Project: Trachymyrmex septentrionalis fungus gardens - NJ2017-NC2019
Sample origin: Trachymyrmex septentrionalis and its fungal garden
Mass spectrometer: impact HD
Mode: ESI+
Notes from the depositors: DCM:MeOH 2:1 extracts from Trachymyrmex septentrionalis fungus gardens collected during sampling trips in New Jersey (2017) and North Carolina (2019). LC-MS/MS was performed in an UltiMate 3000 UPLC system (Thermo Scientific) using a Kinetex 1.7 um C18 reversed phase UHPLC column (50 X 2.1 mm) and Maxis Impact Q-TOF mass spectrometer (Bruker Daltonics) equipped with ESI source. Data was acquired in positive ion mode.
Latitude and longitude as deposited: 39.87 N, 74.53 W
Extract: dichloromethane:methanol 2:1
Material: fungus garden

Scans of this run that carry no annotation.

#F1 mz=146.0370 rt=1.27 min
146.0369:100 91.0242:12 117.0305:8 118.0387:7 128.0238:6 104.0214:4 77.0064:3 78.0134:1 105.0066:1 116.0240:1 89.0069:1 94.0377:1 95.0181:1 92.0281:1

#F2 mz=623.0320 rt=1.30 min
623.0314:100 540.0041:95 477.9854:39 558.0151:30 475.9905:24 393.9639:21 455.9822:17 413.9706:15 415.9663:15 331.9439:13 541.0060:10 351.9524:8 289.9307:7 457.9773:6

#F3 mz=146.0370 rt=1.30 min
146.0368:100 91.0243:12 117.0311:10 118.0384:9 104.0212:7 77.0066:4 128.0247:4 129.0266:2 105.0173:2 119.0424:2 120.0203:1 92.0208:1 65.0055:1

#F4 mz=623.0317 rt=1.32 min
623.0312:100 540.0040:91 477.9852:36 558.0150:31 393.9643:22 475.9892:21 455.9817:18 413.9708:14 415.9670:11 331.9451:11 541.0057:10 351.9513:9 457.9782:7 291.9267:6

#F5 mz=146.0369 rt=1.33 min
146.0369:100 91.0242:18 117.0315:9 118.0382:9 128.0242:5 104.0216:5 105.0178:2 92.0273:2 95.0203:1 77.0068:1 90.0170:1 119.0419:1

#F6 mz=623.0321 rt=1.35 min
623.0320:100 540.0040:97 477.9852:35 558.0154:30 393.9640:24 455.9832:19 475.9905:19 413.9710:15 415.9664:12 331.9452:11 541.0048:10 351.9513:8 289.9326:7 457.9782:6

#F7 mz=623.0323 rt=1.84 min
623.0319:100 540.0043:97 477.9854:38 558.0160:32 393.9645:23 475.9900:23 455.9838:21 415.9667:14 331.9445:13 413.9701:13 541.0074:9 351.9522:8 289.9313:8 457.9776:7

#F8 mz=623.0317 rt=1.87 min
623.0310:100 540.0044:94 477.9854:39 558.0154:33 475.9889:22 393.9631:19 455.9831:19 415.9672:16 413.9704:15 331.9438:13 541.0051:10 351.9517:9 289.9322:7 457.9793:6

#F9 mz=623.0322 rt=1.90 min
623.0319:100 540.0039:95 477.9861:36 558.0153:33 475.9888:22 393.9647:20 455.9834:19 331.9449:14 413.9719:14 415.9662:13 541.0062:10 351.9511:9 289.9308:7 269.9247:5

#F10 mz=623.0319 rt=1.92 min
623.0321:100 540.0041:96 477.9861:36 558.0154:32 393.9641:23 475.9905:21 455.9832:18 413.9709:14 415.9679:13 331.9437:12 541.0072:11 351.9518:10 289.9318:8 457.9777:5

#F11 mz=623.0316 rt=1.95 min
623.0320:100 540.0040:95 477.9855:36 558.0158:34 475.9898:24 393.9637:24 455.9831:19 413.9706:14 415.9659:14 541.0066:12 331.9447:11 351.9529:9 289.9323:9 457.9780:7

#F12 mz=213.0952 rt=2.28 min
105.0418:100 119.0591:97 107.0580:90 121.0747:83 91.0246:75 149.0738:64 131.0614:59 93.0402:39 147.0570:37 213.0964:22 177.0719:21 79.0225:21 123.0543:20 135.0569:17

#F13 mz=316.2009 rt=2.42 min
102.0631:100 123.0914:33 316.2045:12 128.0824:10 81.0389:8 137.0372:6 163.0541:5 84.0487:5 103.0666:5 121.0749:5 149.0737:5 181.0557:4 133.0392:4 131.0601:4

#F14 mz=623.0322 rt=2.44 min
623.0317:100 540.0039:93 477.9857:36 558.0152:30 475.9896:21 393.9649:20 455.9824:18 413.9712:14 331.9437:13 415.9663:13 351.9521:9 541.0062:9 457.9779:7 289.9319:6

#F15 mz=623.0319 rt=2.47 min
623.0316:100 540.0034:91 477.9857:37 558.0150:32 475.9903:23 393.9633:21 455.9830:19 413.9707:13 415.9660:12 331.9453:12 541.0056:10 351.9509:9 289.9310:6 353.9481:5

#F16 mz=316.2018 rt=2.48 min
102.0626:100 123.0911:24 316.2028:12 115.0135:8 153.0308:6 125.0339:6 93.0404:6 103.0668:5 117.0416:5 314.1637:5 241.0577:5 123.0554:5 79.0254:4 151.0178:4

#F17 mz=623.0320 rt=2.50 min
623.0320:100 540.0044:92 477.9863:37 558.0146:31 475.9896:23 393.9637:21 455.9828:19 413.9705:15 331.9450:12 415.9672:12 541.0076:11 351.9516:7 457.9799:7 289.9315:6

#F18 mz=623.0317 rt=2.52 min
623.0314:100 540.0038:90 477.9858:36 558.0140:30 475.9900:21 393.9641:21 455.9817:20 415.9662:13 331.9446:13 413.9689:13 541.0063:10 351.9518:9 289.9314:8 457.9779:7

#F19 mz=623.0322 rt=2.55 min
623.0320:100 540.0044:95 477.9870:35 558.0149:29 393.9643:22 475.9910:19 455.9833:18 415.9666:15 413.9706:14 331.9444:11 541.0061:10 351.9509:9 289.9321:7 457.9815:6

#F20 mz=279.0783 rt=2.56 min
124.0614:100 204.0259:65 108.0169:57 155.9890:52 186.0135:29 92.0199:24 213.0968:22 279.0787:12 122.0457:9 125.0635:7 205.0285:6 123.0537:5 95.0308:4 206.0249:3

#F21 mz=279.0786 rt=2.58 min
124.0613:100 108.0170:60 204.0261:50 155.9894:41 92.0197:29 186.0138:23 213.0967:19 279.0790:10 122.0456:9 95.0313:5 125.0639:5 205.0281:4 110.0328:4 109.0197:4

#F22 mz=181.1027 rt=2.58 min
121.0752:100 105.0422:76 91.0245:32 93.0397:32 119.0591:16 107.0577:13 103.0268:12 122.0788:11 133.0528:10 106.0492:9 79.0214:8 95.0190:6 135.0919:5 97.0364:4

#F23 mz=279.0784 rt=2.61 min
124.0615:100 108.0169:69 204.0260:54 155.9893:41 92.0197:26 186.0135:25 213.0970:15 279.0784:11 122.0450:8 95.0313:6 125.0636:6 110.0325:4 205.0303:4 123.0522:4

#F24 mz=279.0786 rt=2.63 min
124.0616:100 108.0169:70 204.0255:45 155.9894:38 92.0196:25 186.0139:23 213.0970:21 122.0453:9 279.0786:7 125.0650:7 95.0312:6 110.0332:5 214.0982:4 109.0209:4

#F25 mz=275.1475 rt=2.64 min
124.0613:100 154.1001:71 108.0168:66 119.0587:63 83.0546:60 85.0092:53 182.0981:52 164.0853:42 91.0240:40 204.0274:40 93.0395:36 95.0558:36 165.0710:32 92.0202:31

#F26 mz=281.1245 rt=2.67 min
124.0610:100 204.0258:67 108.0173:55 155.9902:54 281.1231:53 186.0129:29 120.0536:29 92.0207:23 125.0630:16 133.0776:15 145.0779:15 213.0981:13 105.0421:12 159.0929:10

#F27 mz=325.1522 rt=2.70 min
325.1521:100 323.1365:19 121.0760:8 175.0577:8 109.0382:7 307.1342:7 123.0180:7 145.0790:6 247.0776:6 151.0239:6 95.0187:6 157.0801:6 95.0549:5 189.0383:5

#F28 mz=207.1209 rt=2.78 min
163.0371:100 162.0334:33 145.0238:28 117.0255:18 144.0202:12 105.0428:11 164.0420:11 116.0237:10 84.9975:9 119.0614:8 149.0751:8 91.0250:7 133.0768:6 121.0750:6

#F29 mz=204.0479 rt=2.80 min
162.0338:100 144.0213:31 116.0231:18 163.0368:8 89.0090:4

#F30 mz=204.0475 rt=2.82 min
162.0336:100 144.0210:32 116.0229:23 163.0369:7 89.0091:5

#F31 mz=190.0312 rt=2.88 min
172.0188:100 190.0307:75 116.0230:50 144.0206:48 128.0233:26 173.0221:13 89.0084:11 117.0407:3

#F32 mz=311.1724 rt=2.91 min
311.1718:100 309.1556:11 159.0931:7 105.0423:6 309.1153:6 119.0594:6 157.0789:5 133.0770:5 145.0772:5 135.0574:4 136.0505:4 91.0237:4 120.0543:4 189.0346:4

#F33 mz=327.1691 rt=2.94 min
325.1515:100 327.1664:89 250.1640:20 119.0595:16 159.0992:15 270.1944:14 252.1739:14 265.1634:13 263.1471:12 268.2100:12 177.0717:12 123.0544:11 197.1157:11 307.1383:9

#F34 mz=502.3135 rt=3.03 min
502.3122:100 500.2975:99 484.2954:16 482.2844:14 456.3055:11 499.2528:10 189.1061:10 159.0953:10 121.0740:9 161.0762:9 133.0783:9 215.1267:8 187.1299:8 485.3027:8

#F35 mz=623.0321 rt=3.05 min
623.0323:100 540.0041:87 477.9861:32 558.0154:28 393.9644:19 475.9901:17 455.9841:17 413.9712:12 415.9680:11 331.9444:10 541.0045:9 351.9515:8 457.9810:6 289.9310:6

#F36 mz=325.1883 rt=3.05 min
325.1879:100 323.1361:17 323.1768:16 161.0745:15 270.1968:13 252.1857:10 135.0571:10 109.0377:10 107.0572:10 93.0388:9 250.1642:9 97.0347:8 148.0624:8 95.0553:8

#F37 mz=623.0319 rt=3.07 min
623.0319:100 540.0041:97 477.9865:35 558.0153:32 393.9638:25 475.9893:23 455.9837:20 413.9708:17 415.9668:15 331.9449:11 541.0050:10 351.9516:9 289.9324:6 457.9773:6

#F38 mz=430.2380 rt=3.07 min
216.1062:100 159.0435:37 123.0914:16 115.0127:13 217.1111:11 430.2388:10 99.0157:5 102.0628:5 242.1248:4 81.0386:3

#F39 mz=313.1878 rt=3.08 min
137.0359:100 233.1019:27 109.0368:24 125.0340:15 167.0865:12 159.0962:12 187.0922:11 107.0586:10 149.0737:10 121.0747:9 138.0385:8 159.0688:8 215.0910:8 311.1709:7

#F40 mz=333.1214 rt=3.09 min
207.0816:100 333.1213:27 208.0861:11 136.0352:5 315.1102:4 149.0729:4

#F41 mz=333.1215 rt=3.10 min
207.0815:100 333.1205:29 208.0845:11

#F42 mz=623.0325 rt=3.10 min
623.0319:100 540.0040:85 477.9854:35 558.0154:26 393.9638:19 475.9904:19 455.9826:17 333.1214:17 207.0823:13 413.9709:11 331.9448:10 415.9664:9 541.0065:9 351.9515:8

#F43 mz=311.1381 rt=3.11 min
137.0357:100 233.1016:32 109.0375:22 125.0340:20 167.0858:14 107.0574:11 127.0145:11 149.0751:10 187.0925:10 205.1048:8 138.0385:8 309.1581:7 121.0754:7 81.0381:7

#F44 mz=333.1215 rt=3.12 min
207.0815:100 333.1231:40 208.0842:10 109.0727:9 159.0946:7 111.0151:7 259.1559:7 133.0759:7 107.0568:7 123.0543:7 121.0386:6 153.0008:6 95.0565:6 105.0413:6

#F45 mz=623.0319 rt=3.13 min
623.0326:100 540.0039:90 477.9855:35 558.0155:25 475.9905:18 393.9635:15 455.9828:14 415.9674:12 413.9724:12 331.9451:10 541.0063:9 351.9521:7 289.9321:6 457.9784:5

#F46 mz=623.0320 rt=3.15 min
623.0320:100 540.0042:89 477.9856:36 558.0156:32 393.9631:22 475.9912:22 455.9838:17 413.9713:15 415.9669:14 331.9446:10 541.0067:10 351.9509:8 457.9797:7 289.9307:6

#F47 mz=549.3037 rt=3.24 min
549.3044:100 547.3201:60 245.1029:54 159.0942:48 513.2842:40 546.3072:39 231.1210:37 185.1137:34 171.0972:32 547.2476:31 173.1133:28 267.1470:25 249.1357:25 485.2873:25

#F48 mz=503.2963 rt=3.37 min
173.1124:100 145.0785:90 203.1258:79 501.2817:75 159.0944:73 503.2944:71 185.1130:71 171.0956:67 119.0591:66 217.1051:57 187.1280:54 133.0762:51 201.1089:49 215.1261:49

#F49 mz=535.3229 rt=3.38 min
535.3247:100 203.1250:50 173.1123:43 533.3019:37 533.2643:32 185.1133:31 201.1099:30 231.1232:30 219.1203:30 159.0957:27 189.1090:26 249.1344:26 175.1286:26 145.0781:25

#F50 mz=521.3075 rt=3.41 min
519.3292:100 173.1121:76 187.1287:61 133.0771:55 171.0958:51 147.0942:49 119.0598:46 175.1282:46 205.1429:44 175.0910:44 161.1097:43 159.0950:40 483.2737:39 267.1457:39

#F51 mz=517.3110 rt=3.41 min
517.3117:100 173.1122:67 515.2916:59 159.0954:48 145.0785:46 217.1047:43 119.0599:38 203.1247:37 201.1094:36 187.1291:32 473.3196:31 171.0967:29 231.1231:29 131.0610:29

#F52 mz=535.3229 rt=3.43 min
535.3234:100 173.1125:90 533.3091:86 203.1247:83 489.3169:67 471.3043:58 159.0959:57 231.1219:56 145.0792:56 533.2713:56 185.1131:55 161.1120:53 249.1342:52 119.0589:49

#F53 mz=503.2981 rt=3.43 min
201.1102:100 159.0964:71 503.2993:69 173.1120:65 157.0800:64 501.2809:60 133.0776:59 145.0777:58 161.1111:53 189.1100:51 501.3181:50 135.0561:45 457.2901:45 247.1181:45

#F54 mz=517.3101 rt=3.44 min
517.3146:100 515.2925:60 173.1119:46 119.0596:35 159.0947:31 187.1299:27 161.1108:25 145.0776:25 171.0959:25 217.1052:24 299.0794:22 189.1080:20 201.1097:19 499.3044:19

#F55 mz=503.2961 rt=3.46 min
503.2970:100 159.0955:82 173.1110:80 501.2820:71 185.1138:70 133.0779:63 485.2859:63 147.0563:63 203.1259:57 157.0797:55 119.0591:54 189.1086:54 171.0965:53 145.0787:52

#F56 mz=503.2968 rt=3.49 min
503.2981:100 159.0960:84 173.1113:73 203.1254:68 501.2797:65 189.1099:63 145.0787:62 119.0597:61 133.0765:60 187.0939:56 185.1121:55 161.0760:52 469.2889:50 157.0803:48

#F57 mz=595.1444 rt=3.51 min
147.0212:100 287.0436:53 288.0473:11 148.0245:7 119.0228:5 557.3086:4 291.0750:4

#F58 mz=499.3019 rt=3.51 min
173.1125:100 145.0784:95 159.0956:94 187.0931:81 171.0961:80 187.1294:62 121.0753:62 231.1228:57 119.0595:54 185.1129:54 217.1060:51 147.0945:50 131.0613:50 435.2871:49

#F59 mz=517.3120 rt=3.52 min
517.3131:100 173.1128:93 515.2961:87 191.1249:73 203.1248:70 259.1207:70 175.1282:64 159.0945:64 185.1135:58 171.0970:53 187.1287:49 471.3057:46 217.1050:45 201.1111:44

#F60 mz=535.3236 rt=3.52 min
203.1253:100 185.1128:100 533.3073:97 159.0948:93 173.1128:88 535.3171:75 187.1280:74 189.1088:71 145.0783:64 533.2750:62 231.1215:60 175.1276:57 213.1097:54 171.0964:54
